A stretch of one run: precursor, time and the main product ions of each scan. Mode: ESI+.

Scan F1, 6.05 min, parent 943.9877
**above 40% of base peak** 211.014, 269.236, 270.150, 413.198, 579.769, 943.980
**10-40%** 177.114, 192.101, 422.347, 459.328, 500.864, 569.280, 621.194, 637.271

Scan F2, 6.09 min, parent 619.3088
**above 40% of base peak** 619.309
**10-40%** 154.143, 220.917, 240.103, 265.148, 357.139, 392.238, 488.234, 497.285, 499.359, 515.356, 529.811, 559.807, 616.368

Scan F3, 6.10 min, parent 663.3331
**above 40% of base peak** 663.331
**10-40%** 80.053, 103.072, 141.167, 166.087, 239.127, 265.174, 279.117, 408.173, 475.167, 507.148, 543.377, 561.435, 576.781

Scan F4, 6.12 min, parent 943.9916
**above 40% of base peak** 399.167, 943.982
**10-40%** 129.077, 195.103, 267.094, 295.137, 383.173, 414.194, 477.150, 506.741, 684.121, 785.449, 907.440, 941.361

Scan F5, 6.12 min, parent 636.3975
**above 40% of base peak** 539.411, 540.416, 556.445, 557.445
**10-40%** 89.062, 133.092, 163.108, 168.037, 178.110, 391.208, 394.652, 499.349, 531.291, 553.358

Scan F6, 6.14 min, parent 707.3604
**above 40% of base peak** 365.137, 707.360
**10-40%** 175.101, 366.137, 607.433
**below 10%** 149.132, 227.211, 364.973, 451.200, 492.086, 504.823, 591.189, 654.418, 688.371

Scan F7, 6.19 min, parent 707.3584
**above 40% of base peak** 131.068, 137.059, 177.111, 186.099, 221.136, 227.127, 407.279, 451.194, 457.204, 587.423, 607.424, 620.056, 666.259, 707.359

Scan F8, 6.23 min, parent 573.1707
**above 40% of base peak** 573.171
**10-40%** 133.085, 151.102, 298.158, 413.242, 553.419, 570.240
**below 10%** 221.130, 388.217, 427.170, 477.419, 483.353, 495.389, 497.232

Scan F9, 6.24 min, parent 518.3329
**above 40% of base peak** 184.077, 421.356, 422.354, 438.380, 439.381, 457.230
**10-40%** 133.083, 223.133, 227.194, 233.189, 253.066, 388.166, 423.398, 432.180

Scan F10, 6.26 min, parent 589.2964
**above 40% of base peak** 469.356, 589.299
**10-40%** 177.045, 238.163, 249.163, 268.096, 297.220, 319.211, 346.253, 458.217, 460.987, 463.306, 510.408, 539.260

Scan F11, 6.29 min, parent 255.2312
**above 40% of base peak** 98.092, 99.119, 101.060, 167.144, 185.153, 213.918, 219.213, 239.150, 255.227
**10-40%** 139.117, 163.143, 169.157, 194.983, 240.044

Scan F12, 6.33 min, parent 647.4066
**above 40% of base peak** 105.897, 113.133, 121.105, 133.101, 134.179, 176.115, 179.181, 199.081, 229.078, 251.185, 265.174, 570.461, 601.836, 647.399

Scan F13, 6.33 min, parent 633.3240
**above 40% of base peak** 633.323
**10-40%** 365.132
**below 10%** 110.103, 163.067, 181.094, 287.148, 287.189, 329.168, 371.140, 420.874, 438.368, 443.323, 485.357, 514.397

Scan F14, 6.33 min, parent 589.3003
**above 40% of base peak** 589.299
**10-40%** 129.080, 216.019, 469.342, 509.399
**below 10%** 99.079, 199.144, 231.132, 393.271, 408.242, 429.206, 509.833, 540.993, 587.183

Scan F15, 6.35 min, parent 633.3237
**above 40% of base peak** 633.324
**10-40%** 513.369
**below 10%** 112.102, 113.059, 124.088, 283.191, 291.154, 365.133, 371.286, 431.247, 476.985, 514.382, 553.439, 631.249

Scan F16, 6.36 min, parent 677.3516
**above 40% of base peak** 677.351
**10-40%** 133.083, 169.124, 184.100, 338.109, 365.134, 366.140, 499.131, 545.293, 557.453, 558.422, 575.424, 592.674, 675.316

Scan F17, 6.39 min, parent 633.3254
**above 40% of base peak** 633.324
**10-40%** 513.372
**below 10%** 133.084, 146.093, 151.037, 162.117, 168.104, 231.099, 251.084, 268.291, 283.272, 514.380, 539.409, 553.382

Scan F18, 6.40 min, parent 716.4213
**above 40% of base peak** 619.439, 620.437
**below 10%** 133.087, 168.107, 207.128, 233.074, 265.161, 296.186, 396.214, 422.319, 481.803, 509.336, 622.261, 690.673

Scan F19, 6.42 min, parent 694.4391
**above 40% of base peak** 614.487
**10-40%** 89.060, 102.072, 117.094, 124.081, 133.089, 139.115, 182.123, 265.165, 323.177, 459.293, 465.390, 520.931, 615.494

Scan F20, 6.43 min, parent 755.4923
**above 40% of base peak** 177.113, 658.508, 659.518, 660.512, 663.461
**10-40%** 89.061, 113.131, 221.142, 357.838, 406.260, 442.282, 641.499, 660.678, 740.039

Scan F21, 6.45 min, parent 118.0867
**above 40% of base peak** 114.746, 118.086

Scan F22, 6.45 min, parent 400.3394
**above 40% of base peak** 400.337
**10-40%** 85.104, 86.038, 113.140, 127.147, 270.275, 272.951, 275.206, 296.915, 297.294, 304.284, 342.174, 343.227, 373.230

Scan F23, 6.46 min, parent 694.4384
**above 40% of base peak** 133.087, 614.489
**10-40%** 109.098, 124.993, 139.150, 140.071, 177.110, 227.238, 272.269, 305.867, 546.399, 583.279, 597.460, 615.490

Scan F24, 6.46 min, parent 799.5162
**above 40% of base peak** 702.533, 703.545, 704.537, 707.488
**10-40%** 133.083, 223.151, 279.845, 291.239, 298.174, 361.234, 492.827, 591.170, 702.304, 724.434

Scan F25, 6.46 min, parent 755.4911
**above 40% of base peak** 658.505, 659.516
**10-40%** 177.116, 222.131, 283.181, 326.207, 375.997, 378.151, 421.339, 614.578, 628.320, 641.475, 658.687, 738.507

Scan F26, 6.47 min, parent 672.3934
**above 40% of base peak** 575.410, 576.413
**10-40%** 102.072, 124.079, 133.089, 199.203, 251.075, 278.842, 283.194, 291.005, 303.113, 370.271, 416.964, 598.856

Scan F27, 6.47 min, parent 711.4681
**above 40% of base peak** 131.068, 614.482
**10-40%** 129.077, 133.084, 188.097, 192.140, 193.114, 271.266, 327.206, 597.453, 603.310, 615.485, 708.378, 709.366

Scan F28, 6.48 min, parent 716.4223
**above 40% of base peak** 619.439
**10-40%** 620.438
**below 10%** 117.094, 124.079, 168.106, 177.109, 269.246, 317.966, 336.261, 473.125, 548.334, 604.825, 621.442, 713.470

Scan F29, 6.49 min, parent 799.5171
**above 40% of base peak** 702.535, 703.541
**10-40%** 89.061, 133.083, 146.094, 168.102, 177.112, 343.198, 438.215, 663.333, 677.343, 704.550, 707.487, 799.519

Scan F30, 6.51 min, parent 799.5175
**above 40% of base peak** 702.538, 703.535
**10-40%** 283.258, 288.914, 297.310, 353.228, 385.239, 465.301, 541.022, 630.356, 685.506, 686.509, 707.508, 764.466

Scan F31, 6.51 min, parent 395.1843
**above 40% of base peak** 395.183
**10-40%** 113.127, 117.049, 133.087, 161.101, 230.984, 239.088, 257.038, 311.154, 315.196, 355.215, 361.208, 375.119, 392.858

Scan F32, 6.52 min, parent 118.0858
**above 40% of base peak** 118.087
**10-40%** 81.180

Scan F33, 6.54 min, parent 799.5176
**above 40% of base peak** 179.099, 702.534, 703.539, 707.488
**10-40%** 89.059, 140.071, 177.113, 413.202, 509.233, 603.965, 615.930, 633.424, 718.454, 797.319

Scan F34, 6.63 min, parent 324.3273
**above 40% of base peak** 110.111, 264.237, 285.279, 324.326
**10-40%** 80.952, 158.966, 190.839, 225.086, 231.163, 236.009, 279.227, 305.138, 308.889

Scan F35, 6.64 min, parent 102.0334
**above 40% of base peak** 88.022, 97.028
**10-40%** 79.020, 84.959

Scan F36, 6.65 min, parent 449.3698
**above 40% of base peak** 126.033, 126.053, 140.071, 227.136, 283.174, 297.169, 346.313, 355.278, 355.316, 369.297, 391.364, 413.214, 447.115, 449.363

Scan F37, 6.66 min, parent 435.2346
**above 40% of base peak** 115.036, 355.282, 356.285
**10-40%** 99.115, 133.083, 140.071, 202.984, 203.134, 275.120, 334.299, 338.869, 419.346, 433.320, 435.229

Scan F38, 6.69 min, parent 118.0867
**above 40% of base peak** 118.086
**10-40%** 116.858
**below 10%** 118.131, 118.373

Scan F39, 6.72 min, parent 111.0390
**above 40% of base peak** 79.020, 87.003, 88.024, 97.028, 99.013, 100.009, 100.896

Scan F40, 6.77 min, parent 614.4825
**above 40% of base peak** 597.462, 614.480
**10-40%** 127.077, 133.094, 168.105, 184.076, 190.117, 205.146, 369.254, 408.153, 497.817, 521.212, 531.371, 561.313

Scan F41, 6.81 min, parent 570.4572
**above 40% of base peak** 85.102, 553.436, 570.459
**10-40%** 125.095, 133.088, 135.102, 183.133, 267.279, 384.767, 418.427, 455.311, 488.362, 554.433, 563.727

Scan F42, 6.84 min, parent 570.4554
**above 40% of base peak** 133.089, 177.110, 227.061, 267.013, 320.875, 369.014, 405.259, 499.278, 540.998, 553.153, 553.427, 554.417, 556.337, 570.455

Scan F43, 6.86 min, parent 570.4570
**above 40% of base peak** 89.065, 133.085, 553.429, 570.458
**10-40%** 113.131, 117.085, 134.087, 177.114, 187.003, 192.132, 239.146, 270.873, 381.219, 539.497

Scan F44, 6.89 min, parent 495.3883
**above 40% of base peak** 133.083, 177.110, 241.213, 327.202, 495.382
**10-40%** 135.114, 152.182, 167.036, 186.954, 252.166, 297.238, 301.275, 428.885, 475.345

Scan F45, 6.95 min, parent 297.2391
**above 40% of base peak** 127.075, 129.089, 149.059, 151.181, 168.042, 182.966, 194.080, 211.167, 222.818, 248.884, 261.227, 281.249, 282.248

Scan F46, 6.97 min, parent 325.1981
**above 40% of base peak** 325.202
**10-40%** 131.893, 208.094, 220.941, 249.170, 260.922, 269.902, 300.258, 303.287, 307.152, 307.239, 308.834, 323.205
**below 10%** 209.904

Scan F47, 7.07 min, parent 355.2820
**above 40% of base peak** 85.065, 149.137, 158.961, 167.126, 177.127, 196.106, 208.926, 226.944, 263.235, 322.283, 331.285, 332.009, 332.310, 341.939

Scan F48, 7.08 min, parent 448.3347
**above 40% of base peak** 89.059, 177.113, 188.103, 302.017, 321.994, 351.194, 369.293, 371.228, 414.192, 418.312, 440.304, 440.316, 440.327, 442.298

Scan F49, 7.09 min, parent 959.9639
**above 40% of base peak** 232.109, 513.048, 535.703, 595.673, 621.428, 887.976, 959.962
**10-40%** 197.079, 374.014, 462.222, 616.334, 625.936, 796.772, 851.268

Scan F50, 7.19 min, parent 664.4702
**above 40% of base peak** 151.149, 664.469
**10-40%** 124.081, 148.105, 179.101, 284.182, 351.258, 359.231, 393.326, 420.756, 496.873, 503.877, 566.412, 603.340

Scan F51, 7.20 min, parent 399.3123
**above 40% of base peak** 399.309
**10-40%** 135.090, 143.084, 159.008, 188.024, 205.105, 242.174, 311.291, 332.042, 337.148, 360.981, 362.978, 390.277
**below 10%** 366.833

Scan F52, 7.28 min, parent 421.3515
**above 40% of base peak** 133.085, 183.211, 239.151, 421.346
**10-40%** 89.061, 107.066, 171.144, 178.110, 216.926, 237.048, 266.026, 353.246, 402.239, 404.235

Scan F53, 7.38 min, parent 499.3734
**above 40% of base peak** 155.179, 158.971, 166.092, 177.107, 188.100, 212.009, 232.140, 299.191, 311.259, 395.221, 421.294, 493.334, 497.357, 499.380

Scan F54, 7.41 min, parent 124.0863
**above 40% of base peak** 124.086

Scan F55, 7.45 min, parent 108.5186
**above 40% of base peak** 108.082

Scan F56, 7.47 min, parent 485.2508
**above 40% of base peak** 485.253
**10-40%** 142.935, 177.016, 221.894, 232.973, 235.145, 297.207, 303.075, 317.236, 339.107, 384.311, 385.910, 406.360, 483.402

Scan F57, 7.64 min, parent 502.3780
**above 40% of base peak** 502.378
**10-40%** 129.102, 133.986, 181.121, 272.879, 298.875, 311.143, 368.289, 391.287, 392.767, 451.362, 478.288, 478.767, 500.380

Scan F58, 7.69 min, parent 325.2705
**above 40% of base peak** 325.268
**10-40%** 117.088, 125.040, 167.103, 226.127, 244.845, 279.224, 307.246
**below 10%** 179.823, 192.948, 258.816, 285.282, 298.916, 309.230

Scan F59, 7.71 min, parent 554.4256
**above 40% of base peak** 509.400, 554.432
**10-40%** 117.055, 133.088, 177.109, 235.120, 264.249, 326.210, 326.272, 327.208, 513.242, 535.469, 537.437, 551.345

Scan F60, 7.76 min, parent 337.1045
**above 40% of base peak** 204.104, 211.043, 229.967, 337.108
**10-40%** 191.136, 200.961, 237.155, 273.129, 294.908, 301.799, 326.904, 335.256

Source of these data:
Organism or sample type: Homo sapiens
Mass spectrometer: maXis
Sample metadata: clinical group: healthy; treatment: no beauty products; time: week 1.5; method: C18 positive ESI, maXis Q-TOF; material: skin swab, Armpit
Study: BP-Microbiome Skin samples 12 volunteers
